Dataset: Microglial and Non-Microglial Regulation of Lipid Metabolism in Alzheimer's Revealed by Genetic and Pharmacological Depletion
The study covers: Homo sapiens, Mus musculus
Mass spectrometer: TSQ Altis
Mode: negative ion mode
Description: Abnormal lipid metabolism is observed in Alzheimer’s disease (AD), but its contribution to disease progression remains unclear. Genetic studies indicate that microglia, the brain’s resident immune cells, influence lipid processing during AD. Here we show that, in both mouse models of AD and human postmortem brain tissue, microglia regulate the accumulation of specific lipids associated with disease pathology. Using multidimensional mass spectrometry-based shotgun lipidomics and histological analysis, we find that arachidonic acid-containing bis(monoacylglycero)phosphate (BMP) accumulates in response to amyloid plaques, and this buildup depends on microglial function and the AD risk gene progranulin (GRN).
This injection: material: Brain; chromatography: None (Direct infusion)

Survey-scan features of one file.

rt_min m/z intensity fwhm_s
0.17 938.7 2.6e4 10
0.17 815.2 2.6e4 6
0.17 910.0 2.5e4 3
0.17 626.1 1.6e4 6
0.17 616.2 1.5e4 5
0.17 667.3 1.1e4 14
0.19 944.6 2.4e4 6
0.19 630.6 1.5e4 9
0.19 903.2 1.1e4 9
0.19 740.9 8.9e3 8
0.20 957.5 1.9e4 18
0.20 973.9 1.9e4 9
0.20 735.7 1.8e4 6
0.20 633.3 1.7e4 5
0.21 996.4 6.4e4 4
0.21 704.5 1.1e4 10
0.21 671.7 9.3e3 3
0.21 674.6 9.0e3 3
0.21 624.7 8.2e3 4
0.21 616.8 8.2e3 5
0.23 605.1 9.2e4 6
0.23 962.3 4.4e4 5
0.23 779.0 3.6e4 6
0.23 606.9 3.3e4 6
0.23 970.4 3.3e4 6
0.23 604.2 3.1e4 4
0.23 608.2 3.0e4 4
0.23 642.3 3.0e4 3
0.23 705.3 2.8e4 5
0.23 901.1 2.4e4 6
0.23 612.2 2.0e4 6
0.23 698.4 1.8e4 8
0.23 651.7 1.8e4 6
0.23 637.0 1.4e4 3
0.23 640.2 1.3e4 10
0.23 618.4 1.2e4 5
0.23 955.3 1.2e4 11
0.23 607.5 1.2e4 4
0.23 617.3 1.1e4 5
0.23 611.5 1.1e4 4
0.24 781.1 2.3e4 10
0.24 826.8 2.2e4 6
0.24 602.2 2.0e4 6
0.24 960.0 1.9e4 6
0.24 604.6 1.5e4 4
0.24 622.5 1.4e4 6
0.24 619.9 1.4e4 13
0.24 649.8 7.7e3 6
0.25 743.5 2.9e4 8
0.25 963.6 2.8e4 10
0.25 868.9 2.0e4 4
0.25 741.5 1.7e4 9
0.25 635.1 1.3e4 6
0.25 734.0 1.0e4 12
0.25 632.7 1.0e4 7
0.25 627.6 9.2e3 12
0.27 953.1 2.5e4 7
0.27 697.5 2.1e4 7
0.27 761.2 2.0e4 7
0.27 647.2 1.9e4 3
0.27 614.4 1.7e4 10
0.27 654.4 1.5e4 5
0.27 989.3 1.4e4 13
0.27 661.4 1.2e4 4
0.28 719.4 2.5e4 5
0.28 974.0 1.9e4 4
0.28 784.1 1.9e4 6
0.28 673.2 1.7e4 8
0.28 831.1 1.6e4 6
0.28 609.0 1.4e4 5
0.28 734.4 1.3e4 10
0.28 631.6 1.2e4 6
0.29 754.4 3.2e4 14
0.29 721.7 2.7e4 6
0.31 888.0 2.9e4 5
0.31 867.5 2.3e4 8
0.31 680.8 1.7e4 10
0.31 653.8 1.4e4 4
0.32 724.6 2.3e4 3
0.32 731.0 1.8e4 4
0.32 619.0 1.5e4 10
0.32 998.5 1.5e4 9
0.32 987.7 1.5e4 6
0.32 668.2 1.4e4 3
0.33 688.7 2.2e4 6
0.33 870.0 2.0e4 8
0.33 915.5 1.8e4 7
0.33 712.8 1.5e4 6
0.33 705.0 8.9e3 5
0.35 954.9 1.9e4 11
0.35 757.3 1.8e4 4
0.35 815.1 1.5e4 9
0.35 668.6 1.4e4 6
0.36 737.6 2.8e4 3
0.36 736.3 2.7e4 8
0.36 637.1 2.3e4 6
0.36 983.3 2.1e4 6
0.36 609.9 1.3e4 7
0.37 640.3 2.1e4 8
0.37 926.6 1.7e4 6
0.37 621.2 1.7e4 7
0.37 652.9 1.5e4 6
0.37 616.0 1.5e4 6
0.37 667.8 6.9e3 2
0.39 881.8 3.4e4 6
0.39 601.6 2.0e4 5
0.39 616.7 1.8e4 6
0.39 607.6 1.3e4 6
0.39 664.6 1.3e4 7
0.40 905.7 3.6e4 2
0.40 624.6 1.7e4 7
0.41 929.8 2.6e4 5
0.41 648.2 2.0e4 5
0.43 705.3 1.1e5 2
0.43 704.2 8.7e4 6
0.43 853.9 5.3e4 6
0.43 996.3 5.0e4 9
0.43 995.4 3.0e4 4
0.44 833.2 1.5e5 6
0.44 842.3 9.0e4 3
0.44 826.4 7.5e4 3
0.44 875.5 6.6e4 9
0.44 916.9 5.4e4 6
0.44 904.2 5.3e4 8
0.44 855.3 5.3e4 13
0.44 867.2 5.0e4 10
0.44 690.0 5.0e4 4
0.44 964.0 4.7e4 8
0.44 662.2 4.5e4 6
0.44 615.5 3.6e4 10
0.44 896.6 3.5e4 18
0.44 948.5 3.3e4 10
0.44 976.2 3.3e4 6
0.44 606.7 2.7e4 6
0.44 996.7 2.0e4 6
0.45 820.4 1.4e5 9
0.45 786.5 9.3e4 4
0.45 817.9 8.7e4 7
0.45 755.4 8.3e4 18
0.45 685.3 7.9e4 4
0.45 658.0 7.1e4 3
0.45 628.4 6.7e4 4
0.45 798.9 6.7e4 6
0.45 872.4 6.4e4 8
0.45 800.2 6.2e4 6
0.45 745.2 6.1e4 6
0.45 873.3 5.7e4 5
0.45 646.4 5.5e4 3
0.45 758.7 5.2e4 9
0.45 719.9 4.6e4 5
0.45 969.2 4.5e4 7
0.45 611.7 4.5e4 9
0.45 618.7 4.3e4 6
0.45 978.3 4.3e4 3
0.45 956.4 4.0e4 15
0.45 959.8 3.5e4 4
0.45 914.4 3.4e4 6
0.45 735.7 3.1e4 4
0.45 670.5 2.8e4 3
0.45 943.9 2.7e4 6
0.45 998.2 2.2e4 8
0.47 830.6 8.3e4 6
0.47 787.2 7.5e4 3
0.47 632.2 5.8e4 6
0.47 633.9 5.3e4 6
0.47 623.3 5.1e4 5
0.47 991.4 5.0e4 8
0.47 619.5 4.9e4 5
0.47 690.7 4.6e4 5
0.47 984.3 4.5e4 17
0.47 651.3 4.5e4 14
0.47 639.8 4.3e4 6
0.47 879.3 4.3e4 5
0.47 929.4 4.2e4 10
0.47 967.6 4.2e4 4
0.47 620.4 4.1e4 6
0.47 937.6 4.0e4 4
0.47 933.6 3.8e4 18
0.47 911.4 3.8e4 6
0.47 932.5 3.8e4 10
0.47 666.2 3.7e4 8
0.47 987.1 3.7e4 8
0.47 897.1 3.6e4 6
0.47 935.3 3.5e4 6
0.47 909.2 3.1e4 5
0.47 609.5 3.0e4 10
0.47 913.7 2.7e4 7
0.47 980.7 2.6e4 14
0.48 693.4 1.1e5 32
0.48 666.8 7.8e4 5
0.48 739.8 7.7e4 3
0.48 739.0 7.6e4 3
0.48 884.5 7.3e4 12
0.48 802.7 7.3e4 9
0.48 660.3 5.6e4 4
0.48 760.1 5.5e4 6
0.48 613.0 5.5e4 6
0.48 649.5 5.5e4 8
0.48 634.7 5.0e4 4
0.48 917.5 4.9e4 9
